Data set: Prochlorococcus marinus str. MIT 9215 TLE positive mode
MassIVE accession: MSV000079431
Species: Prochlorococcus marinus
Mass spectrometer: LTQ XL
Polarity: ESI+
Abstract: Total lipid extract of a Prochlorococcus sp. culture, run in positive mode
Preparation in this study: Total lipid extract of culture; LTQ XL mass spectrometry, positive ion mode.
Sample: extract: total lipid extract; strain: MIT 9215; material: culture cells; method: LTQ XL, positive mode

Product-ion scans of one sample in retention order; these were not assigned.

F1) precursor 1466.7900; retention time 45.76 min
strong (>30%): 1430.1914 1374.2188
medium (5-30%): 1396.4309 1438.1566 1318.9296 1439.2501 1448.0492 1244.6094 1442.7852 1420.0490 1431.8083 1339.6124 1359.5927 1279.1348 1441.8219 1204.4604 1327.6858 1375.0579 1415.8569 1428.4298 1437.2172 1330.8352

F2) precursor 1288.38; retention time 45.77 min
strong (>30%): 1226.5040 1242.2808 1268.4504 1260.7400 1250.4188 1263.5878 1220.8870 1269.8472 1230.2903 1251.5750 1265.6609 1257.8604 1229.4502 1218.5927 1240.2175 1231.3230 1241.4421 1245.2034 1266.9344 1254.8066 1270.8027 1151.9147

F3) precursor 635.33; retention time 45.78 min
strong (>30%): 591.4445 309.1278 353.1158 547.3742 221.0984 397.2234 265.1207 177.0231 415.2978
medium (5-30%): 503.3792 327.2610 441.3197 485.2734 616.8299 219.0887 529.2408 459.2716 371.2361 223.1864 617.4539 311.1915 267.2655

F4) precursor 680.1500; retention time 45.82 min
strong (>30%): 610.7707 542.8819 632.8083 611.7387 633.7597
medium (5-30%): 612.8354 661.4594 662.2623 562.8807 552.7631 620.8531 543.7769 634.8422 544.7922 660.7685 622.8893 656.4201 663.4019 564.8658 594.7568 484.7505 496.8344

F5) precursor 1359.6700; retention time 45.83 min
strong (>30%): 1312.5475 1278.2449 1336.0542 1342.6570 1310.7539 1321.1936 1256.2317 1254.5809 1314.6245 1290.7152 1281.1039 1339.6086 1143.9301 836.3364 1338.5459 1272.1260 1221.7777 1269.5603 1300.7373 1264.3900 1307.1160 1288.8745

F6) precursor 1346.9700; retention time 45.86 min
strong (>30%): 1303.0049 1297.7031 1311.5720 1320.6425 1292.2482 1323.3165 1324.4708 1314.3810 1275.3944 1328.1870 1328.9379 1315.5256 1322.6721 1302.1094 1282.8091 1303.6841 1327.1610 1230.0406 1321.8447 1284.2141 1270.5345 1153.9573

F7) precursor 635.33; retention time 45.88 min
strong (>30%): 591.3670 547.3711 309.2600 353.1424 221.1595 397.1317 265.1565 415.3760 177.0040
medium (5-30%): 441.1871 503.3510 327.1390 529.2291 371.2521 459.1408 223.1280 617.4264 485.3727 267.2043 573.2676 311.2310 616.8003

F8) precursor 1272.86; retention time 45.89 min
strong (>30%): 1180.5950 1202.8914 1249.0422 1171.8092 1181.2209 1255.4518 1243.2623 1246.9139 1170.9961 1248.1487 1237.1862 1252.6844 1202.0486 1253.5591 1213.2457 1209.6709
medium (5-30%): 1235.7257 1181.8503 1103.4591 1136.6515 1262.7933 1206.9951

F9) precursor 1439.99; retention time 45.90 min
strong (>30%): 1414.3887 1393.2632 1415.3842 1413.7814 1351.6506 1402.9979
medium (5-30%): 1410.7174 1341.5159 1408.7152 1403.8165 1241.7888 1394.3297 1437.8365 1319.9229 1370.8199 1420.1263 1391.5118 1363.8043 1392.2375 1422.7010 1362.9370 1292.2158

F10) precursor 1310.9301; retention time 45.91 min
strong (>30%): 1261.1033 1286.7112 1277.7251 1261.7299 1273.1215
medium (5-30%): 1291.7964 1148.3950 1266.3969 1226.9875 1280.3049 1290.8854 1272.2866 1293.1481 1275.9038 1287.7909 1256.3531 1262.9973 1276.9480 1209.5876 1221.1289 1282.2657 1294.2139

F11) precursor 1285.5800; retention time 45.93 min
strong (>30%): 1237.3383 1248.5065 1262.2684 1261.1035 1239.3141 1225.7686 1266.5941 1159.8579 1210.8132 1260.3843 1252.6021 1246.7056 1263.7798 1216.9243 1258.2173 1143.4220 1241.2040 1249.3459 1202.6836 1250.4364 1200.0806 1218.4084

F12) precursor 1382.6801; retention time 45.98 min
strong (>30%): 1270.5090 1017.6362 1352.4863 1355.2113 1148.4730 1358.5659 1349.1467 1122.4146
medium (5-30%): 917.7563 1281.1023 1364.0977 1334.7998 1346.1660 1324.6276 1125.1635 1356.0227 1350.4495 1323.2346 1315.1656 1164.6672 1354.4324 1362.6045

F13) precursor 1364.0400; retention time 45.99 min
strong (>30%): 1344.2153 1345.4865 1335.5510 1311.5350 1330.0322 1339.3467 1251.8057 1125.6084 1286.2159 1317.2749 1282.9978 1340.1111 1331.9415
medium (5-30%): 1294.7595 1164.9596 1155.3741 1270.3826 1322.3948 900.0442 1231.4960 1337.8914 1323.6262

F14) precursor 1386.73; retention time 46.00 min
strong (>30%): 1355.2046 1348.5476 1352.6970 1319.2794 1345.9508
medium (5-30%): 1361.7140 1222.6068 1336.7214 959.7421 1245.2837 1297.5110 1219.5168 1335.3472 1325.3926 1338.4894 1353.8810 1249.5847 1368.2781 1347.8744 1357.0297 1358.4382 1330.7706

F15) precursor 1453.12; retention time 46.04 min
strong (>30%): 1376.4746 1425.0951 1420.2001 1421.0157 1408.7532 1411.9843 1432.0891 1426.7045 1295.1959 1429.2540 1393.6664 1406.6761 1309.9932 1433.0397 1384.8116 1413.8582 1146.3346 1030.3047 1303.1614 1383.9469 1335.2781 1422.0975

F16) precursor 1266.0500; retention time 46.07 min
strong (>30%): 1241.9583 1247.2153 1229.4290
medium (5-30%): 1246.2959 1218.4977 1208.1714 1216.0001 1245.5205 1130.7090 1164.3074 1242.7332 1233.7266 1248.2521 1240.9260 1243.3721 976.2544 1129.8271 1057.6298 1234.6793 1208.8901 1120.4094 1196.4005

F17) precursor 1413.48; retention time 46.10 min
strong (>30%): 1389.5009 1353.1661 1384.8529
medium (5-30%): 1381.6392 1376.6852 1344.6064 1372.0625 1377.9590 1364.6774 1333.0508 1361.8486 1392.0590 1342.9304 1356.3994 1367.5537 1383.8567 1247.5315 1371.0094 1321.1406 1319.8118 1396.4786 1390.8505

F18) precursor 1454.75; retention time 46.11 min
strong (>30%): 1428.3429 1407.8070 1409.5680 1379.1281
medium (5-30%): 1068.6306 1423.6934 1417.2679 1332.4541 1404.1431 1431.6471 1436.2035 1376.9121 1420.6125 1403.4718 1232.9034 1422.1569 1382.4619 1397.1431 1221.0874 1419.2412 1436.9990 1367.4469

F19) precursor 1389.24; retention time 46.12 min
strong (>30%): 1358.5725 1366.2701 1350.9023 1368.7400 1363.0770 1311.5070 1352.4885 1246.8425 1288.9705 1325.4868
medium (5-30%): 1353.7296 1361.9706 1328.2537 1342.2087 1340.4277 1330.7882 1299.9592 1320.4353 1318.8179 1278.6715 1331.8633 1080.8043

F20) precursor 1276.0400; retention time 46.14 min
strong (>30%): 1231.7935 1250.1027 1200.9741 1257.4917 1207.8044 1239.5442 1256.5637 1201.6226 1263.2308 1241.8521 1173.6133 1243.9216 1238.6702 1144.9058 1253.8937 1138.7158
medium (5-30%): 1258.1790 1230.5073 1216.5193 1182.9501 1221.4354 1140.8950

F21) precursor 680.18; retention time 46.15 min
strong (>30%): 610.7025 632.8138 542.7434 611.7603
medium (5-30%): 661.6917 633.6998 660.9443 562.8252 612.8285 620.8923 621.9304 543.8430 594.8145 552.8113 619.9953 622.9796 669.9842 564.0547 544.7586 650.8069 484.8012 554.7609

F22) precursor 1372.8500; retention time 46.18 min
strong (>30%): 1352.3948 1345.2009 1337.1495 1284.7703 1261.4763 1353.4053 1331.5955 1335.6689 1308.8943 1323.5720 1248.2983 1348.8600 1344.3386 1279.3538 1325.4196 1236.4199
medium (5-30%): 1205.4758 1243.8293 1134.6101 1193.9695 1339.0110 1226.8528

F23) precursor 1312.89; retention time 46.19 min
strong (>30%): 1289.6837 1262.5159 1244.7229 1288.0480 1280.9182 1263.3721 1202.2163 1149.1501 1207.2605 1261.6152
medium (5-30%): 1291.8523 1151.7495 1276.5582 1282.2937 1273.2949 1215.4728 1220.6451 1211.9015 1053.6448 1293.1138 1248.1169 1297.1656

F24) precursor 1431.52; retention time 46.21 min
strong (>30%): 1405.5187 1388.4355 1397.4940 1396.3569
medium (5-30%): 1392.6666 1378.4631 1335.8369 1410.7639 1374.2744 1194.6062 1411.6930 1391.7509 1406.8495 1394.2240 1339.7332 1398.3898 1375.2323 1412.5480 1090.6675 728.9329 1394.9581 1410.0038

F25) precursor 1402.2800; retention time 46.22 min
strong (>30%): 1380.2467 1373.8773 1336.6426 1368.7078 1384.4705 1363.7251 1280.3108 1378.7056 1356.9153
medium (5-30%): 1299.2385 1382.0496 1347.6915 1371.6093 1203.4237 1250.9417 1326.9044 1293.2085 1341.3384 1390.3463 1354.8405 990.7946 1383.5515

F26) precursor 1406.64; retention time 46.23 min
strong (>30%): 1347.9890 1353.2150 1359.4708 1396.7202 1271.7874 1387.2531 1325.1877 1304.2665 1386.5748 1358.1436 1377.7798 1370.9404 1366.9263 1311.7861 1343.1819 1388.7150 1379.8293 1374.3953 1363.8628 1346.5504 1341.8306
medium (5-30%): 1320.5289

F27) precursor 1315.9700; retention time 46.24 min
strong (>30%): 1291.7787 1289.4583 1279.7048 1296.7992 1282.7639 1283.9048 1297.5566 1223.1611 1269.5674
medium (5-30%): 995.8712 1252.9717 1280.7128 1221.9700 1251.4092 1300.6445 1041.7229 1275.8748 1265.1199 1254.1532 1262.8770 1194.1797 1272.3264

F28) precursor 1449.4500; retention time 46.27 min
strong (>30%): 1418.4639
medium (5-30%): 1344.2853 1424.3950 1423.1779 1420.9501 1401.3737 1355.3275 1432.9591 1409.5848 1224.8140 1431.1246 1342.3420 1365.1455 1322.0339 1415.4661 1393.7235 1343.2607 1369.0171 1335.8882 1396.8336 1437.0017 1371.3545

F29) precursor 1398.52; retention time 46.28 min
strong (>30%): 1294.5435 1351.1770 1302.1567 1263.0280 1370.6757 1367.4534 1350.3030 1318.2117 1369.4794 1360.8636 1340.5552 1374.3623 1378.5651 1324.5466 1347.1650 1379.5135 1358.0044 1334.1987 1373.3700 1199.9707 1296.6216
medium (5-30%): 1282.6479

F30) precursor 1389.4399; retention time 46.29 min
strong (>30%): 1362.2451 1295.8850 1370.6028 1352.1030 1353.4720 1364.5178 1357.5992 1269.4543 1344.2455 1320.6104 1349.4780 1341.3298 1360.3706 1318.1521 1258.1455 1342.8120
medium (5-30%): 1359.4838 1345.7922 1332.3943 1308.3364 1236.9183 1235.9152

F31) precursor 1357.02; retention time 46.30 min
strong (>30%): 1322.8370 1320.2692 1331.0696 1330.3169 1291.5254 1333.7970 1295.5824 1200.0344 1329.3782 1314.3691 1336.6842 1302.0995 1311.9509 1337.6776 1332.1433 1338.8496 1013.4185 1280.8441
medium (5-30%): 1262.8898 1292.8215 1321.2805 1265.6892

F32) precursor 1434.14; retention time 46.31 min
strong (>30%): 1400.1676 1412.6893 1397.5404
medium (5-30%): 1407.6273 1406.6915 1386.5117 1374.3132 1417.0333 1388.4519 1402.8846 1415.2382 1310.7769 1401.5817 907.0790 1326.7430 1354.5044 1366.4191 1421.9246 1398.4440 1372.3380 1179.7675 1280.3446

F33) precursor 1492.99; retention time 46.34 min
strong (>30%): 1465.3146 1455.7574 1264.8315 1411.7640 1406.5656 965.3418 1391.0508 1466.1561 1342.8481 1454.6249 1364.4690 1468.3518 1475.1051 1490.8322 1445.9929 1473.5292 1173.2168 1476.2771 1349.5811 1422.0492 1449.0366 1453.7572

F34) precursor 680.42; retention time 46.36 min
strong (>30%): 610.7238 663.4832 661.5461 543.7809 611.8123 612.8182 622.9489 633.8322 662.5341 542.8397 632.9437 544.7067
medium (5-30%): 552.8237 620.9138 594.8576 634.8559 658.0703 594.0415 656.5333 563.9103 669.8956 553.7054

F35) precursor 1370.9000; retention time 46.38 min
strong (>30%): 1338.5692 1339.5166 1306.5227 1352.5043 1314.4996 1304.0419 1341.9126 1301.8080 1320.5789 1299.9070 1235.4993 1318.0702 1323.0305 1350.8618 1354.2407 1334.7864
medium (5-30%): 1286.5356 1305.0747 1278.6624 1205.6945 1333.9963 1252.1208

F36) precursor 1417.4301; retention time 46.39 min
strong (>30%): 1389.9331 1384.0181 1375.4851 1350.3091
medium (5-30%): 1323.3085 1397.5624 1353.4292 1378.0933 1370.6792 1361.2231 1347.5593 1321.9932 1191.6289 1400.2552 1362.8582 1287.0876 1319.5974 1217.3873 1355.2534 1359.0983 1380.6831 1302.1417

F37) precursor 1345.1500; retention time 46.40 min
strong (>30%): 1308.9731 1317.7195 1311.4844 1325.4819
medium (5-30%): 1316.1122 1326.9219 1326.1672 1327.6172 1278.5150 1310.1622 1251.4205 1314.9097 1300.1680 1123.6508 1275.2271 1285.3418 1313.9684 1320.0103 1252.9231 1324.4585 1298.0596 1225.7778

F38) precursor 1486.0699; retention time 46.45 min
strong (>30%): 1422.7854 1361.4139
medium (5-30%): 1438.4781 1426.6586 1443.6838 1466.8165 1447.2787 1427.5667 1448.0994 1442.6788 1195.8796 1467.6312 1405.5900 1297.4369 1065.9128 1350.6816 1393.6672 1111.0161 1411.3638 1449.4089 1446.3195 1240.2756

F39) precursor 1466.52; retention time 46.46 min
strong (>30%): 1438.3309 1429.3542 1432.3499 1441.6024 1404.5348 1426.3524 1447.9761
medium (5-30%): 1434.5417 1420.0289 1377.7999 1442.7579 1332.7874 1385.3018 1351.7634 1034.3789 1438.9927 1398.1687 1446.7178 1408.7208 1425.0822 1454.2311 1335.8800

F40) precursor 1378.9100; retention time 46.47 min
strong (>30%): 1348.6162 1335.4275 1264.4872 1319.0348 1302.2124 1345.9731 1205.3741 1342.0076 1220.5806 1336.8740 1330.0592 1303.9283 1285.1400 1320.6833 1354.6913
medium (5-30%): 1268.9054 1347.5591 1310.6321 1338.5181 1185.9546 1212.8157 1245.7689

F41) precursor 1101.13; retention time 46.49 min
strong (>30%): 1081.6333 1078.1990 1032.7605 1054.9243 1086.5437 1082.6772 1065.5081 1066.4019 964.5173 1069.3469 1079.6913 965.9141 896.8444 1083.5999 1031.6812 972.2209 1091.3341 963.7222 1071.3301 1054.1289
medium (5-30%): 1044.6272 1084.2148

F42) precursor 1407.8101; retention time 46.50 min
strong (>30%): 1385.9459 1383.8999 1371.0540 1391.2338 1272.7179 1338.2180 1350.8529 1376.7891 1365.7633 1247.5995 1079.5590 1288.6780 1388.4534
medium (5-30%): 1361.6370 1366.4460 1219.0925 1349.5092 1355.9065 1357.1477 1333.9246 1359.6580 1398.8014

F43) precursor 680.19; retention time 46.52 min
strong (>30%): 610.7712 542.8285 611.7513 661.0366 632.7655 543.8322 661.9861
medium (5-30%): 622.8138 612.7836 620.6025 633.5909 544.8497 552.9103 621.7766 619.2296 634.4702 474.7173 670.4028 562.8460 645.0355 564.9932 567.3477

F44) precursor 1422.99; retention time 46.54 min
strong (>30%): 1289.9360 1189.9565 1089.9529 1291.0315 1191.1317
medium (5-30%): 1077.9258 1090.9824 1177.8552 978.0796 1387.2853 1399.7118 1078.9900 1344.3279 1408.6388 1313.1431 865.8578 1309.5269 1377.8096 1242.9297 1306.2241 1404.3207 1390.3732

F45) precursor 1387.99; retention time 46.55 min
strong (>30%): 1338.9619 1366.3306 1356.2709 1350.7478 1301.2028 1368.9211 1317.2334 1362.6207 1303.2909 1339.7629
medium (5-30%): 1347.4883 1325.7247 1370.4641 1267.7092 1348.6798 1369.6755 1359.6766 1312.0225 1276.7632 1176.3344 1299.5598 1308.6692

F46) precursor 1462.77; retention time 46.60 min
strong (>30%): 1439.3151 1408.2445 1434.3005 1423.0697 1394.3824 1442.7112 1411.2223 1451.9453
medium (5-30%): 1425.7950 1445.4917 1277.9343 1226.5890 1443.6158 1419.9015 1436.2765 1326.4360 1286.3599 1297.9082 1285.1128 1437.0840 1441.4869 1427.0254

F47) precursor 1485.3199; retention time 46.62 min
strong (>30%): 1453.9778 1461.1895
medium (5-30%): 1458.1577 1437.9092 1408.8457 1426.8336 1444.7443 1446.9829 1301.3250 1457.5508 1389.9047 1386.6432 1400.8865 1437.1879 1111.3003 1364.3807 1468.4833 1202.2833 1466.5226 1465.6472 1289.6305 1435.2579

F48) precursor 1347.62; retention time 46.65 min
strong (>30%): 1323.1641 1327.6781 1328.9265 1284.0145 1336.5532 1243.1155 1298.8956 1318.9863 1299.8196 1230.1582
medium (5-30%): 1249.0757 1280.6830 1329.7908 1312.9417 1317.9110 1180.3140 1199.2583 1200.8684 1253.5657 1306.3641 743.4727 1296.9558

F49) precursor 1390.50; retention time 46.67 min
strong (>30%): 1362.0042 1341.9937 1371.2239 1366.7854 1300.7476 1319.1051 1354.2075 1365.3025 1322.2161 1339.5171 834.1240
medium (5-30%): 1357.8746 1356.4125 1325.3800 1226.7466 1288.0771 1280.0614 1307.0649 1364.5037 1294.1826 1268.0334 1295.9867

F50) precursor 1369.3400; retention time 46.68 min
strong (>30%): 1333.2417 1335.5825 1337.6738 1346.4336 1324.3318 1332.0303 1318.4802 1280.3898 1347.4235 1349.4609 1351.3250 1323.1877 1321.4517
medium (5-30%): 1272.0547 1334.6122 1319.6875 1074.6996 1121.6023 1344.4807 1302.3820 1307.7351 1299.0779

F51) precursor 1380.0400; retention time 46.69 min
strong (>30%): 1343.7186 1353.9889 1342.5642 1182.1611 1355.4231 1351.8744 1362.5522 1319.8362 1334.1282 1238.3496
medium (5-30%): 1356.5016 1258.1780 1315.6848 1202.0990 1311.6472 1173.8062 1344.4841 1346.6594 1313.5227 1280.6610 1271.9946 1340.1846

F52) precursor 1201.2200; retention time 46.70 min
strong (>30%): 1100.4564 1110.2856 1109.4191 1099.4221 1101.1667 1108.6904 1192.6735 1008.7428 1191.6719
medium (5-30%): 1123.4551 1101.9939 1007.5386 1017.6323 1120.0164 1180.8849 1088.9420 921.8361 1171.2080 987.9717 1091.9397 1001.8970 1193.6774

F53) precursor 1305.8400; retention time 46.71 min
strong (>30%): 1286.5549 1269.7697 1282.1422 1246.6907 1290.0466 1274.3411 1273.6018 811.6791
medium (5-30%): 1285.2664 1259.6086 1275.5889 1201.9839 1243.9233 1178.5857 1271.7849 1152.3995 1271.0161 1241.7927 1280.9175 1197.9971 1258.3475 1250.7560

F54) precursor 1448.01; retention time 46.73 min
strong (>30%): 1396.7222 1429.9850
medium (5-30%): 1394.2074 1427.1251 1381.6672 1314.1367 1384.6111 1378.2532 1413.3944 1290.9100 1409.3324 1280.8944 1277.9321 1371.1788 1412.3669 1358.7218 1404.5822 1344.9185 1136.1791 1301.4093 1084.1677 1295.7593

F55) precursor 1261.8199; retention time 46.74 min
strong (>30%): 1201.6111 1202.5808
medium (5-30%): 1200.6713 1169.4419 1161.8429 1230.8049 1226.7502 1180.5935 1243.7917 1251.4330 1225.3716 1159.4504 1241.6958 1242.8662 1193.8594 1233.6842 1156.2869 1168.4381 1174.1364 1199.7336 1059.5424 1197.0063

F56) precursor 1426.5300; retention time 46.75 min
strong (>30%): 1424.0084 1385.9287 1379.4197 1402.8260 1381.8867 1393.5681 1327.9587 1326.4888 1289.9303 1397.6024 1410.0292 1407.5282 1278.0928 1312.1981 959.5077 1394.6733 1340.0266 1395.8868
medium (5-30%): 1362.2034 1403.9700 1180.7452 1193.3220

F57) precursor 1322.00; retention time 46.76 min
strong (>30%): 1189.8994 1089.8857
medium (5-30%): 989.9695 978.0707 1272.7936 878.0439 1302.1165 1078.0444 1190.9462 1214.1090 1295.8950 991.0963 1271.8650 1276.1250 1167.7089 1294.7698 1291.8015 1210.2339 1283.8661 1274.9468 1226.5392 1198.1294

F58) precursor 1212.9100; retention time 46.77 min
strong (>30%): 1188.6230 1146.7643 1143.5750 1193.9196 1195.5413 914.0928 1166.8051 1075.8959 913.1112 969.1542 1177.2220 1186.8378 1185.6990 1025.7080 970.3141 1194.8224 1179.7740 1087.2092 1190.1611
medium (5-30%): 1201.6360 857.3706 1076.6755

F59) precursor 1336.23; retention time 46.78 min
strong (>30%): 1311.5873 1298.3497 1318.7960 1220.8625 1319.9363 1315.7720 1313.4341 1051.8738 1197.9387 1316.5690 1237.2454 1243.9467 1262.7203 1277.8428 1305.2117 1225.9844 1307.0055 1267.8385 1301.6594 1275.0745 1242.8394 1184.7435

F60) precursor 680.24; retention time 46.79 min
strong (>30%): 610.7061 611.7975 661.2253 542.7689 612.7852
medium (5-30%): 620.7036 633.8176 663.3945 622.8190 544.8018 662.4085 621.6003 543.8770 632.8510 567.2027 562.0906 553.8337 564.0021 564.7950 636.4655 552.8755 618.6245

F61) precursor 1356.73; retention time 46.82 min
strong (>30%): 1332.8884 1310.9091 1330.3643 1254.0786 1333.9629 1338.4971 1336.7012 1258.9442
medium (5-30%): 1328.3159 1339.4241 1320.5205 1309.5801 1305.4470 1319.2050 1307.1304 1212.4827 1252.0537 1267.7303 1348.6467 1222.0376 1219.5725 1230.8279

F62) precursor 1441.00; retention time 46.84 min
strong (>30%): 1403.6431 1414.1576 1394.4211 1399.6122 1410.9215 1423.2106 1408.0294 1108.3833 1196.2338 1271.7426 1392.2435 1341.6069 1339.8497 1384.5576 1400.3236 1328.2314 1421.1080 1376.3267 1411.7588 1186.6426 1379.5845 1387.0874

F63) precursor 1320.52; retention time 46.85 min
strong (>30%): 1189.9989 1089.8679
medium (5-30%): 989.8964 978.0638 1302.3103 1300.8641 1077.9562 1271.4155 878.0177 1299.6948 1260.1716 1191.4005 1291.2134 1272.2952 1289.5981 1273.2273 1284.0428 1274.0608 1221.3831 1231.7080 1243.4856 1281.6426
